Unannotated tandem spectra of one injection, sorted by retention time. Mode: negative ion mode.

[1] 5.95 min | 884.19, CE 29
mz:866.86; ab:1 | mz:865.48; ab:2
mz:864.71; ab:2 | mz:850.68; ab:1
mz:848.80; ab:1 | mz:822.76; ab:1
mz:821.82; ab:2 | mz:820.64; ab:4
mz:808.61; ab:100 | mz:807.49; ab:34
mz:806.51; ab:88 | mz:793.31; ab:2
mz:790.98; ab:1 | mz:751.26; ab:2
mz:750.59; ab:4 | mz:749.58; ab:28
mz:748.54; ab:8 | mz:747.59; ab:13
mz:735.68; ab:2 | mz:723.45; ab:16
mz:722.56; ab:7 | mz:721.57; ab:15
mz:535.21; ab:13 | mz:531.31; ab:2
mz:508.36; ab:1 | mz:486.14; ab:1
mz:474.22; ab:2 | mz:459.14; ab:1

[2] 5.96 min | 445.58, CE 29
mz:428.49; ab:5 | mz:427.49; ab:16
mz:416.44; ab:12 | mz:415.38; ab:41
mz:332.24; ab:4 | mz:331.28; ab:21
mz:314.29; ab:21 | mz:313.29; ab:100
mz:295.28; ab:6 | mz:191.99; ab:2
mz:191.05; ab:12

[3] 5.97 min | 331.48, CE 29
mz:331.32; ab:28 | mz:314.23; ab:23
mz:313.29; ab:100

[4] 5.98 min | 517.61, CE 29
mz:517.34; ab:7 | mz:501.30; ab:1
mz:488.34; ab:2 | mz:487.36; ab:6
mz:428.35; ab:31 | mz:427.38; ab:100
mz:386.36; ab:17 | mz:385.38; ab:67
mz:341.35; ab:3 | mz:325.44; ab:2
mz:280.12; ab:1

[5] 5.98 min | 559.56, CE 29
mz:428.45; ab:31 | mz:427.47; ab:100

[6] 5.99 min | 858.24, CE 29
mz:841.63; ab:1 | mz:825.71; ab:2
mz:822.65; ab:1 | mz:820.68; ab:4
mz:809.41; ab:1 | mz:797.63; ab:1
mz:796.65; ab:9 | mz:795.72; ab:8
mz:794.63; ab:4 | mz:793.71; ab:5
mz:782.63; ab:100 | mz:781.78; ab:7
mz:780.56; ab:4 | mz:774.70; ab:1
mz:767.55; ab:6 | mz:724.69; ab:7
mz:723.72; ab:52 | mz:723.00; ab:7
mz:709.55; ab:4 | mz:697.56; ab:24
mz:696.64; ab:18 | mz:597.13; ab:1
mz:581.39; ab:5 | mz:575.49; ab:1
mz:458.27; ab:1 | mz:419.54; ab:1
mz:283.22; ab:3 | mz:279.37; ab:1

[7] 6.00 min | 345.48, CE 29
mz:332.27; ab:8 | mz:331.19; ab:29
mz:327.38; ab:1 | mz:314.28; ab:23
mz:313.33; ab:100

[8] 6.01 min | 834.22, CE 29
mz:817.78; ab:1 | mz:816.72; ab:2
mz:803.80; ab:1 | mz:802.74; ab:2
mz:770.64; ab:2 | mz:758.46; ab:1
mz:744.80; ab:13 | mz:743.69; ab:44
mz:742.74; ab:94 | mz:741.89; ab:26
mz:712.55; ab:1 | mz:711.61; ab:2
mz:702.71; ab:12 | mz:701.74; ab:52
mz:700.81; ab:100 | mz:699.87; ab:41
mz:697.64; ab:1 | mz:671.58; ab:5

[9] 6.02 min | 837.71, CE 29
mz:760.42; ab:2 | mz:745.73; ab:1
mz:702.61; ab:2 | mz:701.54; ab:6
mz:700.48; ab:2 | mz:675.56; ab:1
mz:577.38; ab:3 | mz:560.31; ab:24
mz:559.30; ab:100 | mz:277.26; ab:1

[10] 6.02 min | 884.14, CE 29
mz:865.64; ab:1 | mz:822.49; ab:5
mz:820.67; ab:6 | mz:808.67; ab:100
mz:807.87; ab:37 | mz:806.37; ab:85
mz:804.59; ab:2 | mz:793.55; ab:2
mz:786.67; ab:2 | mz:763.13; ab:2
mz:761.53; ab:2 | mz:750.67; ab:2
mz:749.58; ab:31 | mz:748.55; ab:3
mz:747.48; ab:12 | mz:735.56; ab:2
mz:723.72; ab:11 | mz:723.06; ab:6
mz:721.46; ab:13 | mz:711.27; ab:1
mz:607.28; ab:1 | mz:535.31; ab:4
mz:534.30; ab:1 | mz:533.34; ab:3
mz:518.24; ab:2 | mz:508.17; ab:2
mz:311.50; ab:2

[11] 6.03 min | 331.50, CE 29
mz:331.25; ab:26 | mz:314.26; ab:24
mz:313.33; ab:100

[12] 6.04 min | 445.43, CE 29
mz:428.40; ab:5 | mz:427.32; ab:14
mz:416.31; ab:12 | mz:415.31; ab:40
mz:332.32; ab:5 | mz:331.34; ab:20
mz:314.30; ab:21 | mz:313.25; ab:100
mz:295.30; ab:6 | mz:191.98; ab:2
mz:190.95; ab:13

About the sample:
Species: Nicotiana tabacum
Material: leaf
Method: LC-MS negative ion mode, Thermo LTQ
Strain: White Burley
Title: M-CMV infected Nicotiana tabacum
Accession: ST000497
